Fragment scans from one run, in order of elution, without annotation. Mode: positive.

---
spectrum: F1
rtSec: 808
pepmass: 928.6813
data:
  928.690: 100
  323.114: 60
  305.102: 41
  872.643: 38
  287.094: 33
  926.666: 32
  873.634: 32
  277.107: 28
  306.101: 23
  699.470: 19

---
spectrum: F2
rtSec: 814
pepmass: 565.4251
data:
  565.430: 100
  310.308: 12
  562.407: 8
  282.282: 8
  331.144: 8

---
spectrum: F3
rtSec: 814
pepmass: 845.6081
data:
  845.614: 100
  842.652: 25
  843.655: 25
  733.492: 17
  449.206: 10
  571.915: 10
  571.405: 10
  297.100: 10
  235.101: 9
  735.507: 8

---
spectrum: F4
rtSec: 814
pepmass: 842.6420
data:
  842.652: 100
  733.500: 55
  840.639: 24
  279.087: 21
  235.101: 17
  785.591: 16
  145.064: 16
  731.567: 14
  603.341: 12
  261.066: 12

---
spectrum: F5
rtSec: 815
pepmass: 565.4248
data:
  565.429: 100
  310.309: 7
  282.275: 6
  563.408: 6
  281.299: 6
  563.237: 5
  311.318: 4
  98.110: 4
  263.262: 4
  481.268: 3

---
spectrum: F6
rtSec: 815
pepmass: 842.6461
data:
  842.654: 100
  840.634: 68
  733.480: 55
  182.191: 44
  785.605: 39
  235.097: 39
  734.485: 35
  175.134: 32
  786.588: 27
  730.492: 26

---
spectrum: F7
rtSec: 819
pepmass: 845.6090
data:
  845.617: 100
  279.089: 18
  842.649: 12
  785.595: 11
  843.656: 10
  733.488: 9
  673.467: 6
  297.100: 6
  235.097: 5
  786.600: 5

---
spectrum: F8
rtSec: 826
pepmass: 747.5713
data:
  747.576: 100
  745.555: 15
  635.448: 12
  523.328: 11
  709.386: 10
  710.387: 8
  636.451: 8
  524.322: 7
  521.300: 6
  633.445: 5

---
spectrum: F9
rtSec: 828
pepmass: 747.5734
data:
  747.574: 100
  635.451: 48
  636.445: 27
  523.325: 19
  709.376: 19
  634.438: 9
  637.455: 9
  411.203: 8
  505.324: 8
  711.388: 8

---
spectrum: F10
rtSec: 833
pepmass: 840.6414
data:
  279.089: 100
  297.097: 69
  785.582: 45
  233.078: 44
  251.089: 35
  673.461: 30
  261.076: 22
  786.593: 20
  217.086: 18
  258.168: 18

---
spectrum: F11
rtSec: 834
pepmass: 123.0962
data:
  123.097: 100
  107.071: 89
  106.068: 49
  120.091: 46
  92.053: 32
  121.090: 22

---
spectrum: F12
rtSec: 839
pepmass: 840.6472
data:
  279.086: 100
  297.100: 54
  233.083: 34
  785.581: 20
  175.075: 19
  280.088: 18
  733.471: 17
  235.099: 17
  673.459: 17
  417.297: 15

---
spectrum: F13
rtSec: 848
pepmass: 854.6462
data:
  854.646: 100
  742.519: 25
  743.524: 9
  630.391: 6
  653.429: 3
  742.446: 3
  150.136: 3
  744.534: 3
  850.754: 3
  122.102: 3

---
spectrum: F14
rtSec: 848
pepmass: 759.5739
data:
  759.576: 100
  647.450: 32
  535.334: 11
  648.452: 10
  128.117: 5
  536.326: 5
  588.857: 5
  423.239: 4
  756.609: 4
  757.602: 3

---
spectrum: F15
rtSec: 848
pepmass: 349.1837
data:
  349.184: 100
  347.163: 13
  100.111: 6
  347.249: 5

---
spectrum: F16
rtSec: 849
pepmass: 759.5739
data:
  759.573: 100
  647.444: 25
  648.456: 14
  535.321: 9
  536.321: 3
  757.470: 3
  649.454: 3
  423.196: 3
  517.308: 2
  537.339: 2

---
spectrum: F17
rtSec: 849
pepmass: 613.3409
data:
  613.338: 100
  611.323: 13
  610.326: 8
  228.146: 8
  330.236: 7
  338.111: 7
  121.058: 7
  304.986: 7
  226.956: 5

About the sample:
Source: Tunicata
Mass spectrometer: Bruker Maxis qTOF
Preparation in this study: Tunicate extracts analysed on a Bruker Maxis qTOF mass spectrometer.
Study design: Extracts of South African tunicates were profiled by LC-MS/MS for molecular networking. The runs are individual collected specimens with no designed comparison.
Method: Bruker Maxis qTOF
Setting: South Africa marine collection
Material: tunicate extract
Dataset: South African Tunicate Collection
